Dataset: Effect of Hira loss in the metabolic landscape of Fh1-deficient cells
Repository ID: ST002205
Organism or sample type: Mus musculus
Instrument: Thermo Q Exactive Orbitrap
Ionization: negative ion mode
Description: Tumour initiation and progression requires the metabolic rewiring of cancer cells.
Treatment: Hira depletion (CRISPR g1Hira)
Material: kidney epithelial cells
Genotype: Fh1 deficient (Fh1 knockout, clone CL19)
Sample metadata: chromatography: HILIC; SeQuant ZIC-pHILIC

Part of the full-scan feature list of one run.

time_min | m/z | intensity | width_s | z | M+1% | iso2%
17.03 | 139.976 | 5.6e6 | 14 | - | - | -
17.03 | 276.854 | 2.5e6 | 9 | - | - | -
17.03 | 198.906 | 2.4e6 | 10 | - | - | -
17.03 | 154.916 | 1.6e6 | 10 | - | - | -
17.03 | 320.844 | 1.2e6 | 8 | - | - | -
17.05 | 236.862 | 2.3e6 | 9 | - | - | -
17.05 | 101.061 | 1.9e6 | 17 | - | - | -
17.09 | 100.986 | 1.3e7 | 8 | - | - | -
17.09 | 72.969 | 3.6e6 | 13 | - | - | -
17.09 | 80.012 | 1.9e6 | 6 | - | - | -
17.17 | 94.981 | 3.8e6 | 15 | - | - | -
17.19 | 96.970 | 2.0e6 | 13 | - | - | -
17.21 | 101.061 | 1.9e6 | 14 | - | - | -
17.21 | 144.976 | 1.5e6 | 6 | - | - | -
17.21 | 80.012 | 1.1e6 | 8 | - | - | -
17.41 | 96.970 | 2.3e6 | 6 | - | - | -
17.41 | 101.061 | 1.7e6 | 6 | - | - | -
17.49 | 100.986 | 1.9e6 | 26 | - | - | -
17.51 | 101.061 | 1.8e6 | 5 | - | - | -
17.52 | 96.970 | 2.4e6 | 6 | - | - | -
17.60 | 101.061 | 1.7e6 | 20 | - | - | -
17.70 | 96.970 | 2.3e6 | 28 | - | - | -
17.74 | 94.981 | 4.5e6 | 34 | - | - | -
17.86 | 94.981 | 4.3e6 | 5 | - | - | -
18.00 | 94.981 | 4.3e6 | 11 | - | - | -
18.04 | 101.061 | 1.7e6 | 14 | - | - | -
18.14 | 94.981 | 4.3e6 | 13 | - | - | -
18.14 | 101.061 | 1.7e6 | 5 | - | - | -
18.25 | 172.958 | 2.3e6 | 143 | - | - | -
18.47 | 101.061 | 1.7e6 | 6 | - | - | -
18.63 | 96.970 | 2.0e6 | 14 | - | - | -
18.73 | 94.981 | 4.0e6 | 18 | - | - | -
18.73 | 101.061 | 1.8e6 | 12 | - | - | -
18.81 | 139.007 | 1.1e6 | 18 | - | - | -
18.96 | 101.061 | 1.7e6 | 9 | - | - | -
18.98 | 96.970 | 2.0e6 | 13 | - | - | -
19.04 | 94.981 | 4.0e6 | 17 | - | - | -
19.10 | 96.970 | 2.0e6 | 9 | - | - | -
19.16 | 101.061 | 1.7e6 | 6 | - | - | -
19.16 | 139.007 | 1.1e6 | 14 | - | - | -
19.24 | 96.970 | 1.9e6 | 27 | - | - | -
19.28 | 191.020 | 2.6e6 | 86 | - | - | -
19.40 | 139.007 | 1.1e6 | 7 | - | - | -
19.44 | 101.061 | 1.7e6 | 17 | - | - | -
19.46 | 94.981 | 3.8e6 | 12 | 1 | 1 | -
19.48 | 139.007 | 1.1e6 | 9 | - | - | -
19.55 | 101.061 | 1.7e6 | 9 | - | - | -
19.69 | 101.061 | 1.7e6 | 7 | - | - | -
19.81 | 94.981 | 3.6e6 | 12 | - | - | -
19.81 | 101.061 | 1.7e6 | 8 | - | - | -
20.21 | 169.098 | 4.6e6 | 49 | 1 | 8 | -
20.23 | 96.970 | 1.5e6 | 8 | - | - | -
20.58 | 139.007 | 1.4e6 | 15 | - | - | -
20.66 | 101.061 | 1.8e6 | 15 | - | - | -
20.72 | 94.981 | 3.7e6 | 31 | - | - | -
20.82 | 101.061 | 1.8e6 | 11 | - | - | -
20.86 | 139.007 | 1.5e6 | 18 | - | - | -
21.09 | 170.997 | 1.5e6 | 197 | - | - | -
21.09 | 139.007 | 1.4e6 | 26 | - | - | -
21.11 | 94.981 | 3.9e6 | 92 | - | - | -
21.27 | 101.061 | 1.9e6 | 18 | - | - | -
21.33 | 248.974 | 1.3e6 | 34 | 1 | 3 | -
21.39 | 93.035 | 1.1e6 | 19 | - | - | -
21.41 | 101.061 | 2.0e6 | 8 | - | - | -
21.46 | 139.007 | 1.2e6 | 22 | - | - | -
21.56 | 101.061 | 2.0e6 | 8 | - | - | -
21.56 | 93.035 | 1.1e6 | 12 | - | - | -
21.70 | 101.061 | 2.0e6 | 5 | - | - | -
21.78 | 139.007 | 1.1e6 | 6 | - | - | -
21.82 | 101.061 | 1.9e6 | 7 | - | - | -
21.86 | 93.035 | 1.0e6 | 12 | - | - | -
22.02 | 101.061 | 2.0e6 | 17 | - | - | -
22.17 | 101.061 | 1.9e6 | 5 | - | - | -
22.27 | 101.061 | 2.0e6 | 13 | - | - | -
22.39 | 93.035 | 1.0e6 | 30 | - | - | -
22.43 | 94.981 | 2.7e6 | 43 | - | - | -
22.47 | 93.035 | 1.0e6 | 6 | - | - | -
22.63 | 101.061 | 2.0e6 | 11 | - | - | -
22.63 | 93.035 | 1.0e6 | 22 | - | - | -
22.74 | 101.061 | 2.0e6 | 11 | - | - | -
22.90 | 157.124 | 1.9e6 | 412 | - | - | -
23.06 | 101.061 | 2.0e6 | 8 | - | - | -
23.16 | 101.061 | 2.2e6 | 5 | - | - | -
23.16 | 93.035 | 1.1e6 | 17 | - | - | -
23.59 | 93.035 | 1.1e6 | 9 | - | - | -
23.65 | 101.061 | 2.1e6 | 21 | - | - | -
23.71 | 93.035 | 1.0e6 | 7 | - | - | -
23.85 | 101.061 | 2.2e6 | 8 | - | - | -
23.85 | 93.035 | 1.1e6 | 13 | - | - | -
23.93 | 101.061 | 2.0e6 | 13 | - | - | -
24.18 | 101.061 | 2.0e6 | 17 | - | - | -
24.20 | 139.007 | 1.1e6 | 21 | - | - | -
24.40 | 101.061 | 2.1e6 | 6 | - | - | -
24.40 | 93.035 | 1.1e6 | 14 | - | - | -
24.51 | 139.007 | 1.1e6 | 22 | - | - | -
24.53 | 101.061 | 2.0e6 | 6 | - | - | -
24.57 | 93.035 | 1.1e6 | 8 | - | - | -
24.59 | 171.139 | 1.4e6 | 276 | - | - | -
24.69 | 101.061 | 2.1e6 | 11 | - | - | -
24.71 | 93.035 | 1.1e6 | 11 | - | - | -
24.71 | 139.007 | 1.1e6 | 11 | - | - | -
24.83 | 93.035 | 1.1e6 | 7 | - | - | -
